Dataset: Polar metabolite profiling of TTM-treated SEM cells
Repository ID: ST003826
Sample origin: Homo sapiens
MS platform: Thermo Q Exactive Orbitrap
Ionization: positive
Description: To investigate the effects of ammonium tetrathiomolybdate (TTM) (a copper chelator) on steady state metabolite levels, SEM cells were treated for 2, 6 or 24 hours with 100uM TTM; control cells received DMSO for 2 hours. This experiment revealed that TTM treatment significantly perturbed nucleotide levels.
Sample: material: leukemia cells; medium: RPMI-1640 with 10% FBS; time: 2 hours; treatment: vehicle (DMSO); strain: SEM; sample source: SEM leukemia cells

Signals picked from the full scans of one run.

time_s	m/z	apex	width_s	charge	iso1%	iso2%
643	767.023	1.7e5	8	-	-	-
643	551.956	1.5e5	9	-	-	-
643	691.071	1.5e5	10	-	-	-
644	567.971	3.1e5	17	-	-	-
644	547.001	1.7e5	14	-	-	-
644	331.066	1.5e5	96	-	-	-
644	95.061	1.1e5	6	-	-	-
645	180.045	1.5e5	13	-	-	-
645	396.104	1.3e5	6	-	-	-
645	419.131	1.2e5	8	-	-	-
646	318.094	4.2e5	17	-	-	-
648	289.104	1.4e5	12	-	-	-
649	412.110	5.1e5	24	-	-	-
649	340.125	3.8e5	53	-	-	-
650	249.061	8.4e5	14	-	-	-
650	265.104	4.9e5	19	-	-	-
650	300.072	4.1e5	64	-	-	-
650	381.114	3.2e5	22	-	-	-
650	337.125	3.1e5	20	-	-	-
650	417.065	2.7e5	21	-	-	-
650	452.141	2.1e5	51	-	-	-
650	416.141	1.6e5	7	-	-	-
650	498.148	1.5e5	22	-	-	-
650	241.033	1.5e5	12	-	-	-
650	482.152	1.3e5	23	-	-	-
650	371.130	1.3e5	5	-	-	-
650	386.109	1.2e5	31	-	-	-
651	219.051	8.2e5	15	-	-	-
651	295.067	8.0e5	12	-	-	-
651	294.119	5.8e5	16	-	-	-
651	398.131	3.9e5	41	-	-	-
651	351.104	3.7e5	30	-	-	-
651	158.045	1.9e5	113	-	-	-
651	201.040	1.9e5	14	-	-	-
651	298.057	1.8e5	69	-	-	-
652	228.051	8.5e5	21	-	-	-
652	737.997	6.7e5	16	-	-	-
652	141.019	6.4e5	13	-	-	-
652	408.115	5.3e5	50	-	-	-
652	213.040	4.2e5	13	-	-	-
652	231.062	4.1e5	28	-	-	-
652	394.099	3.7e5	94	-	-	-
652	364.088	3.7e5	80	-	-	-
652	225.080	3.4e5	53	-	-	-
652	342.104	2.7e5	44	-	-	-
652	746.101	2.2e5	13	-	-	-
652	454.121	2.1e5	72	-	-	-
652	468.137	2.1e5	59	-	-	-
652	307.114	2.0e5	35	-	-	-
652	285.073	2.0e5	71	-	-	-
652	386.131	1.9e5	65	-	-	-
652	377.072	1.7e5	38	-	-	-
652	438.066	1.7e5	19	-	-	-
652	462.126	1.7e5	75	-	-	-
652	125.024	1.6e5	14	-	-	-
652	452.105	1.6e5	101	-	-	-
652	155.034	1.6e5	19	-	-	-
652	446.094	1.5e5	72	-	-	-
652	428.083	1.5e5	50	-	-	-
652	195.030	1.4e5	14	-	-	-
652	508.132	1.3e5	36	-	-	-
652	440.105	1.2e5	16	-	-	-
652	399.104	1.2e5	19	-	-	-
653	312.093	7.8e5	20	-	-	-
653	160.061	6.6e5	21	-	-	-
653	351.033	6.2e5	15	-	-	-
653	192.051	3.9e5	23	-	-	-
653	372.094	3.4e5	51	-	-	-
653	203.056	2.6e5	25	-	-	-
653	134.118	2.0e5	41	-	-	-
653	392.083	1.8e5	72	-	-	-
653	387.104	1.8e5	58	-	-	-
653	171.029	1.6e5	6	-	-	-
653	326.072	1.5e5	10	-	-	-
653	384.094	1.5e5	47	-	-	-
653	417.115	1.5e5	78	-	-	-
653	346.125	1.3e5	25	-	-	-
653	261.062	1.1e5	9	-	-	-
655	274.056	9.4e5	16	-	-	-
655	305.049	5.8e5	14	-	-	-
655	354.104	5.7e5	55	-	-	-
655	231.051	5.4e5	16	-	-	-
655	330.083	5.4e5	53	-	-	-
655	161.056	5.2e5	27	-	-	-
655	398.073	5.1e5	19	-	-	-
655	250.056	4.8e5	14	-	-	-
655	360.094	4.3e5	80	-	-	-
655	185.045	4.2e5	20	-	-	-
655	438.126	3.9e5	56	-	-	-
655	376.088	3.9e5	66	-	-	-
655	167.034	3.0e5	22	-	-	-
655	260.038	3.0e5	12	-	-	-
655	589.046	2.5e5	15	-	-	-
655	153.066	2.4e5	43	-	-	-
655	238.056	2.0e5	9	-	-	-
655	317.049	2.0e5	42	-	-	-
655	265.056	1.8e5	14	-	-	-
655	345.094	1.8e5	69	-	-	-
655	363.104	1.6e5	96	-	-	-
655	340.067	1.5e5	37	-	-	-
655	173.045	1.5e5	12	-	-	-
655	490.121	1.4e5	49	-	-	-
655	353.120	1.4e5	22	-	-	-
655	354.084	1.4e5	14	-	-	-
655	349.089	1.3e5	44	-	-	-
655	412.146	1.2e5	45	-	-	-
655	197.045	1.1e5	13	-	-	-
655	244.191	1.1e5	15	-	-	-
655	458.094	1.1e5	12	-	-	-
656	422.037	9.3e5	15	-	-	-
656	319.064	8.8e5	19	-	-	-
656	336.093	7.7e5	59	-	-	-
656	252.072	7.7e5	25	-	-	-
656	306.083	7.7e5	79	-	-	-
656	348.071	7.3e5	30	1	20	-
656	276.072	7.1e5	50	-	-	-
656	324.093	6.5e5	65	-	-	-
656	260.077	5.5e5	81	-	-	-
656	378.104	5.5e5	56	-	-	-
656	337.173	5.5e5	26	-	-	-
656	348.094	5.2e5	78	-	-	-
656	334.078	5.2e5	63	-	-	-
656	304.067	4.0e5	49	-	-	-
656	461.142	4.0e5	17	-	-	-
656	291.083	3.9e5	28	-	-	-
656	300.093	3.9e5	10	-	-	-
656	384.115	3.6e5	72	-	-	-
656	424.110	3.5e5	55	-	-	-
656	416.083	3.1e5	23	-	-	-
656	356.120	3.1e5	59	-	-	-
656	214.035	2.4e5	17	-	-	-
656	432.115	2.3e5	52	-	-	-
656	433.110	2.3e5	22	-	-	-
656	442.065	2.3e5	22	-	-	-
656	259.046	2.3e5	23	-	-	-
656	448.110	2.2e5	69	-	-	-
656	738.999	2.1e5	14	-	-	-
656	339.104	2.0e5	19	-	-	-
656	303.083	2.0e5	71	-	-	-
656	256.046	1.9e5	52	-	-	-
656	478.121	1.9e5	55	-	-	-
656	414.104	1.6e5	41	-	-	-
656	301.067	1.6e5	24	-	-	-
656	220.046	1.6e5	20	-	-	-
656	395.130	1.5e5	78	-	-	-
656	139.039	1.5e5	14	-	-	-
656	156.030	1.4e5	66	-	-	-
656	221.114	1.3e5	17	-	-	-
656	198.096	1.2e5	25	-	-	-
657	366.104	7.4e5	48	-	-	-
657	279.072	4.7e5	16	-	-	-
657	357.094	3.3e5	21	-	-	-
657	226.056	3.2e5	16	-	-	-
657	204.051	2.8e5	19	-	-	-
657	328.067	2.4e5	60	-	-	-
657	460.110	1.8e5	52	-	-	-
657	393.115	1.6e5	48	-	-	-
657	405.115	1.5e5	57	-	-	-
657	444.114	1.4e5	32	-	-	-
657	297.072	1.2e5	24	-	-	-
658	177.051	7.0e5	13	-	-	-
658	396.115	5.0e5	67	-	-	-
658	291.131	4.9e5	13	-	-	-
658	171.041	4.6e5	17	-	-	-
658	231.012	4.5e5	17	-	-	-
658	406.099	3.4e5	83	-	-	-
658	369.123	3.0e5	21	-	-	-
658	450.126	2.5e5	65	-	-	-
658	402.104	2.5e5	91	-	-	-
658	617.950	2.2e5	30	-	-	-
658	400.089	2.0e5	73	-	-	-
658	235.093	2.0e5	29	-	-	-
658	706.228	1.9e5	16	-	-	-
658	466.121	1.9e5	105	-	-	-
658	470.152	1.8e5	28	-	-	-
658	344.110	1.7e5	21	-	-	-
658	243.062	1.7e5	45	-	-	-
658	370.078	1.7e5	88	-	-	-
658	118.050	1.4e5	10	-	-	-
658	339.083	1.3e5	7	-	-	-
658	426.993	1.1e5	5	-	-	-
659	352.067	1.2e5	10	-	-	-
660	289.054	6.1e5	14	-	-	-
660	116.144	1.2e5	8	-	-	-
661	388.089	4.1e5	39	-	-	-
661	299.038	3.2e5	15	-	-	-
661	426.126	3.1e5	85	-	-	-
661	321.094	2.7e5	34	-	-	-
661	436.110	2.6e5	88	-	-	-
661	369.102	2.0e5	6	-	-	-
661	430.099	1.9e5	71	-	-	-
661	618.201	1.9e5	26	-	-	-
661	382.079	1.7e5	38	-	-	-
661	510.148	1.3e5	8	-	-	-
661	203.067	1.2e5	24	-	-	-
661	379.136	1.2e5	8	-	-	-
663	292.067	3.4e5	56	-	-	-
663	447.126	2.4e5	26	-	-	-
663	260.198	1.9e5	22	-	-	-
663	496.132	1.7e5	64	-	-	-
663	336.130	1.5e5	20	-	-	-
663	482.116	1.4e5	55	-	-	-
664	618.076	2.7e5	22	-	-	-
664	303.048	2.2e5	20	-	-	-
664	744.086	1.9e5	15	-	-	-
664	456.137	1.6e5	80	-	-	-
664	401.071	1.5e5	36	-	-	-
664	141.066	1.4e5	15	-	-	-
664	382.147	1.4e5	14	-	-	-
664	372.114	1.4e5	26	-	-	-
664	303.120	1.1e5	15	-	-	-
665	359.071	2.6e5	17	-	-	-
665	328.088	2.5e5	34	-	-	-
665	164.007	1.3e5	36	-	-	-
665	526.143	1.2e5	15	-	-	-
666	286.056	3.6e5	46	-	-	-
666	277.067	3.5e5	20	-	-	-
666	337.089	3.3e5	36	-	-	-
666	255.062	3.3e5	19	-	-	-
666	283.057	2.7e5	15	-	-	-
666	374.073	2.3e5	52	-	-	-
666	414.126	2.1e5	71	-	-	-
666	472.131	1.6e5	37	-	-	-
666	364.067	1.4e5	14	-	-	-
666	240.051	1.4e5	59	-	-	-
666	134.045	1.3e5	9	-	-	-
666	361.077	1.0e5	6	-	-	-
666	112.095	9.2e4	14	-	-	-
667	319.114	1.9e5	21	-	-	-
668	249.072	3.3e5	17	-	-	-
668	188.056	2.5e5	19	-	-	-
670	352.088	5.0e5	53	-	-	-
670	252.993	2.9e5	40	-	-	-
670	247.057	2.0e5	21	-	-	-
670	271.044	1.7e5	46	-	-	-
670	387.054	1.6e5	14	-	-	-
670	462.364	1.4e5	117	-	-	-
670	705.942	1.3e5	12	-	-	-
670	325.136	1.2e5	13	-	-	-
670	245.114	1.2e5	62	-	-	-
670	412.089	1.1e5	35	-	-	-
670	482.153	9.8e4	9	-	-	-
671	333.044	3.3e5	21	-	-	-
671	419.082	2.1e5	34	-	-	-
671	205.083	1.3e5	14	-	-	-
671	163.076	9.1e4	9	-	-	-
672	390.104	4.3e5	69	-	-	-
672	375.115	2.3e5	12	-	-	-
672	442.121	2.3e5	40	-	-	-
672	389.072	1.4e5	35	-	-	-
672	464.105	1.3e5	57	-	-	-
672	407.130	1.1e5	23	-	-	-
672	538.143	1.0e5	13	-	-	-
672	149.064	1.0e5	13	-	-	-
673	327.081	4.6e5	13	-	-	-
673	381.044	4.4e5	12	-	-	-
673	382.099	3.1e5	79	-	-	-
673	181.009	2.8e5	35	-	-	-
673	325.077	2.3e5	15	-	-	-
673	181.098	1.5e5	72	-	-	-
673	347.060	1.5e5	40	-	-	-
673	116.144	1.2e5	181	-	-	-
673	484.132	1.2e5	67	-	-	-
673	407.083	1.1e5	17	-	-	-
673	340.067	1.1e5	61	-	-	-
673	145.986	1.1e5	329	-	-	-
673	377.120	1.1e5	14	-	-	-
673	147.092	9.7e4	19	-	-	-
674	277.104	7.1e5	12	-	-	-
674	350.157	6.9e5	12	1	16	-
674	379.088	1.8e5	28	-	-	-
674	447.077	1.6e5	21	-	-	-
674	261.061	1.3e5	19	-	-	-
674	508.132	1.3e5	23	-	-	-
674	476.105	1.2e5	61	-	-	-
674	376.125	1.1e5	14	-	-	-
675	363.152	3.3e5	12	-	-	-
675	243.051	3.2e5	15	-	-	-
675	418.099	2.8e5	69	-	-	-
675	267.062	2.0e5	21	-	-	-
675	344.062	1.8e5	44	-	-	-
675	409.098	1.7e5	43	-	-	-
675	404.083	1.6e5	75	-	-	-
675	331.078	1.6e5	36	-	-	-
675	170.082	1.6e5	26	-	-	-
675	442.099	1.1e5	10	-	-	-
675	404.142	1.1e5	17	-	-	-
677	242.643	6.4e5	19	2	27	-
677	346.078	3.2e5	63	-	-	-
677	404.027	2.9e5	14	-	-	-
677	350.073	2.8e5	90	-	-	-
677	329.049	2.4e5	24	-	-	-
677	332.062	2.3e5	40	-	-	-
677	362.072	2.0e5	61	-	-	-
677	379.099	1.3e5	34	-	-	-
678	136.062	6.5e5	47	-	-	-
679	181.046	2.0e5	14	-	-	-
679	217.046	1.5e5	16	-	-	-
679	484.279	1.2e5	10	-	-	-
679	448.365	9.6e4	18	-	-	-
680	213.051	1.5e5	16	-	-	-
680	444.115	9.5e4	18	-	-	-
681	365.111	6.0e5	9	-	-	-
681	290.088	5.4e5	84	-	-	-
681	358.099	1.4e5	26	-	-	-
681	364.115	1.3e5	6	-	-	-
682	237.120	9.2e5	19	-	-	-
682	288.072	7.6e5	29	1	12	-
682	411.126	6.6e5	17	1	13	-
682	128.035	3.7e5	40	-	-	-
682	370.099	2.4e5	54	-	-	-
682	361.089	2.2e5	17	-	-	-
682	298.078	1.6e5	36	-	-	-
682	356.062	1.4e5	34	-	-	-
682	354.084	1.2e5	34	-	-	-
682	410.094	1.2e5	135	-	-	-
682	361.077	1.1e5	50	-	-	-
682	149.060	8.8e4	9	-	-	-
684	289.067	2.2e5	19	-	-	-
684	317.110	9.9e4	8	-	-	-
684	307.114	9.2e4	8	-	-	-
685	363.050	1.8e5	16	-	-	-
685	382.147	1.2e5	6	-	-	-
685	421.110	1.1e5	19	-	-	-
686	174.040	9.1e4	9	-	-	-
686	391.081	8.8e4	11	-	-	-
686	123.081	8.3e4	13	-	-	-
687	185.093	7.5e5	5	-	-	-
687	203.067	1.7e5	12	-	-	-
687	157.134	9.6e4	140	-	-	-
687	435.126	9.0e4	14	-	-	-
688	621.321	1.0e5	14	-	-	-
688	472.111	8.8e4	18	-	-	-
688	359.060	8.5e4	9	-	-	-
689	386.073	1.8e5	44	-	-	-
689	344.110	1.6e5	28	-	-	-
689	295.086	1.1e5	15	-	-	-
689	706.229	9.6e4	5	-	-	-
689	556.153	8.8e4	12	-	-	-
689	398.094	8.6e4	109	-	-	-
689	417.066	8.4e4	7	-	-	-
691	310.078	8.2e5	18	-	-	-
691	434.094	1.9e5	85	-	-	-
691	302.051	1.2e5	56	-	-	-
691	262.057	1.1e5	20	-	-	-
691	367.097	1.1e5	14	-	-	-
691	112.095	8.7e4	113	-	-	-
692	313.067	5.2e5	12	-	-	-
692	243.062	2.9e5	14	-	-	-
692	709.794	2.4e5	13	-	-	-
692	319.078	1.6e5	26	-	-	-
692	211.020	1.5e5	19	-	-	-
692	442.099	9.9e4	13	-	-	-
692	255.010	9.0e4	12	-	-	-
692	512.127	8.7e4	5	-	-	-
692	373.088	8.5e4	9	-	-	-
693	174.998	1.6e5	27	-	-	-
693	364.100	1.1e5	11	-	-	-
694	280.067	4.0e5	44	-	-	-
694	340.089	3.2e5	39	-	-	-
694	380.083	1.7e5	81	-	-	-
694	303.033	1.5e5	16	-	-	-
694	187.036	1.3e5	11	-	-	-
694	295.057	9.4e4	6	-	-	-
694	506.116	8.5e4	6	-	-	-
695	443.054	3.2e5	13	1	26	-
695	243.135	1.7e5	55	-	-	-
695	274.068	1.1e5	15	-	-	-
695	87.092	1.1e5	66	-	-	-
695	247.046	1.0e5	12	-	-	-
695	115.087	9.8e4	23	-	-	-
695	348.057	8.4e4	16	-	-	-
696	165.052	2.0e5	16	-	-	-
696	465.036	1.7e5	13	-	-	-
696	200.041	1.6e5	14	-	-	-
696	196.026	1.6e5	12	-	-	-
696	617.950	1.0e5	19	-	-	-
698	125.038	3.2e5	18	-	-	-
698	323.047	1.5e5	8	-	-	-
698	228.976	1.1e5	15	-	-	-
698	182.078	9.7e4	23	-	-	-
698	152.035	9.3e4	22	-	-	-
698	315.068	9.0e4	11	-	-	-
699	156.991	1.5e5	16	-	-	-
700	236.052	2.6e5	16	-	-	-
700	141.051	2.2e5	15	-	-	-
700	619.168	1.9e5	16	-	-	-
700	621.446	1.6e5	29	-	-	-
701	307.078	5.2e5	15	-	-	-
701	213.036	2.8e5	16	-	-	-
701	82.014	2.4e5	18	-	-	-
701	197.023	2.3e5	15	-	-	-
701	709.937	2.2e5	59	-	-	-
701	314.051	1.6e5	51	-	-	-
701	274.042	1.4e5	15	-	-	-
701	345.046	1.0e5	30	-	-	-
701	181.061	9.2e4	41	-	-	-
701	252.030	8.9e4	11	-	-	-
702	318.046	4.2e5	52	-	-	-
702	245.027	4.1e5	13	-	-	-
